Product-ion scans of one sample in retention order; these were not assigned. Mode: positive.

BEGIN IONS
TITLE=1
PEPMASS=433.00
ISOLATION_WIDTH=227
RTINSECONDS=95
379.122 3
329.215 2
215.097 4
210.149 3
172.116 9
159.076 3
145.050 2
143.016 7
119.065 3
118.061 100
116.053 3
103.064 3
100.116 2
98.988 11
91.063 2
91.059 3
86.042 31
85.035 2
76.042 2
71.086 2
69.008 5
62.929 3
59.061 6
57.070 5
57.045 5
56.965 2
55.055 5
55.018 4
END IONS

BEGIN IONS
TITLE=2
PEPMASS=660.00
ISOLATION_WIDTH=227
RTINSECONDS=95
599.401 5
555.424 4
542.410 3
429.088 4
372.101 4
371.101 8
355.070 5
299.062 8
285.010 4
237.079 10
235.115 14
225.043 10
223.064 4
210.149 3
182.154 5
167.056 9
156.954 24
118.061 100
100.116 9
97.032 3
91.063 20
91.059 13
86.042 31
85.035 4
80.955 3
73.047 9
59.061 4
57.070 4
END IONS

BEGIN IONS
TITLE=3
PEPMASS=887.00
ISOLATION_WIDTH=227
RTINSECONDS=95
835.238 4
834.240 4
832.240 8
445.120 4
395.096 4
379.121 19
372.103 4
371.102 8
359.030 4
347.099 4
299.062 12
285.010 9
239.095 6
225.043 8
217.069 10
188.902 16
187.058 7
185.042 4
172.928 15
167.055 13
158.950 4
156.954 100
118.061 20
91.063 21
86.042 5
85.035 5
80.955 10
73.047 17
END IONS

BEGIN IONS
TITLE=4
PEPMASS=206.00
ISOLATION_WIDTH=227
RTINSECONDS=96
181.029 3
163.018 5
137.030 9
121.017 4
120.020 4
119.019 27
118.061 16
116.986 4
112.039 2
101.037 3
101.011 7
100.116 4
99.047 3
98.979 7
95.054 3
86.042 100
76.042 8
69.034 2
69.008 27
64.927 2
62.929 6
60.987 2
59.061 4
58.065 3
57.070 2
57.045 22
56.965 3
55.055 3
END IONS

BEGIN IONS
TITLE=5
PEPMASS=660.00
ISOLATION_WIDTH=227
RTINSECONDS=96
599.402 4
542.411 3
527.393 4
379.122 4
372.102 4
371.101 8
355.070 8
299.062 6
285.010 4
237.079 8
235.115 9
225.043 9
223.064 3
217.069 4
187.058 4
182.154 6
167.055 12
156.954 23
119.065 3
118.061 100
100.116 9
91.063 20
91.060 12
86.042 29
85.035 5
73.047 8
59.061 4
57.070 4
END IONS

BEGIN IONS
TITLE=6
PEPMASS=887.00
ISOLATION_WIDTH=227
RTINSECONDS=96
835.239 6
834.240 6
833.241 5
832.240 9
745.928 4
446.118 4
445.121 5
380.125 7
379.121 25
371.102 8
359.028 5
299.062 10
285.010 8
239.096 7
237.080 4
225.043 6
217.069 9
188.902 15
187.058 9
172.928 12
167.055 13
156.954 100
149.045 4
118.061 21
91.063 22
87.983 4
80.955 9
73.047 9
END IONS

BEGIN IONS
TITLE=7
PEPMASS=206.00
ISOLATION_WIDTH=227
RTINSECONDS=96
181.029 3
163.018 4
137.030 7
121.017 4
120.020 3
119.019 25
118.061 14
116.986 4
110.060 2
101.037 3
101.011 7
100.116 5
99.047 2
98.979 7
95.053 3
86.042 100
79.002 3
76.042 9
69.008 31
64.927 3
62.929 6
59.061 4
58.065 3
57.070 2
57.045 22
56.965 3
56.050 2
55.055 4
END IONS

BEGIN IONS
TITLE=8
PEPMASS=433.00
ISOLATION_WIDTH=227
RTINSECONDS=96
379.121 4
373.234 2
329.215 2
215.097 3
210.149 3
172.116 7
163.060 2
159.076 3
145.050 3
143.016 6
119.065 3
118.061 100
116.053 2
103.064 2
98.988 11
91.063 2
91.059 3
86.042 32
85.035 3
76.042 2
69.008 5
62.929 3
59.061 6
57.070 5
57.045 4
56.965 2
55.055 4
55.018 4
END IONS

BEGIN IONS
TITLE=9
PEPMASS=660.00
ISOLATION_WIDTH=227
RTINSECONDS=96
599.403 5
555.422 4
542.410 4
379.121 4
371.102 7
355.070 6
299.062 7
237.080 10
235.115 8
225.043 8
223.064 4
217.068 4
187.058 3
182.154 5
172.928 3
167.055 7
156.954 21
118.061 100
100.116 8
97.032 3
91.063 19
91.059 9
86.042 30
85.035 4
80.955 3
73.047 9
59.061 4
57.070 4
END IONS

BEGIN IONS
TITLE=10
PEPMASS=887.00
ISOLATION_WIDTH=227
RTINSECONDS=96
834.237 5
833.236 6
832.238 7
786.920 4
445.119 5
379.122 25
371.101 7
359.029 6
355.070 7
300.445 4
299.062 13
285.010 11
239.096 8
233.043 4
225.043 6
217.069 9
209.065 4
188.902 16
187.058 10
172.928 13
167.055 13
158.950 6
156.954 100
118.061 26
91.063 23
86.042 5
80.955 10
73.047 10
END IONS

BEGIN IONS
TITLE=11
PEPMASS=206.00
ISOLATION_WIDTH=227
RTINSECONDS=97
181.029 2
163.018 5
137.030 7
121.016 3
120.020 3
119.019 26
118.061 15
116.986 4
101.037 3
101.011 6
100.116 5
99.048 2
98.979 7
95.054 3
86.042 100
85.035 2
79.002 3
76.042 8
69.008 29
64.927 2
62.929 5
60.987 2
59.061 4
58.065 2
57.070 2
57.045 23
56.965 3
55.055 4
END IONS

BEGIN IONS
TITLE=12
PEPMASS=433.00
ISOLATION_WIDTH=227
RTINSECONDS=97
379.121 5
329.215 2
215.097 3
210.149 3
172.116 8
159.076 3
145.050 3
143.016 6
119.065 4
118.061 100
116.053 3
103.064 2
98.988 10
91.063 2
91.059 3
89.012 2
86.042 31
85.035 3
76.042 2
71.086 2
69.008 5
62.929 3
59.061 6
57.070 5
57.045 4
56.965 2
55.055 4
55.018 4
END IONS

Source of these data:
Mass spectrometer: Q Exactive HF-X
Preparation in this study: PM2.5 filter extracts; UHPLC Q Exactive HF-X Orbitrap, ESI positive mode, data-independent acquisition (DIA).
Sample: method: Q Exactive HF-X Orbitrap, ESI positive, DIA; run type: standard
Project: MCOH LC-Orbitrap HRMS ESI+ POC Dataset
Tags: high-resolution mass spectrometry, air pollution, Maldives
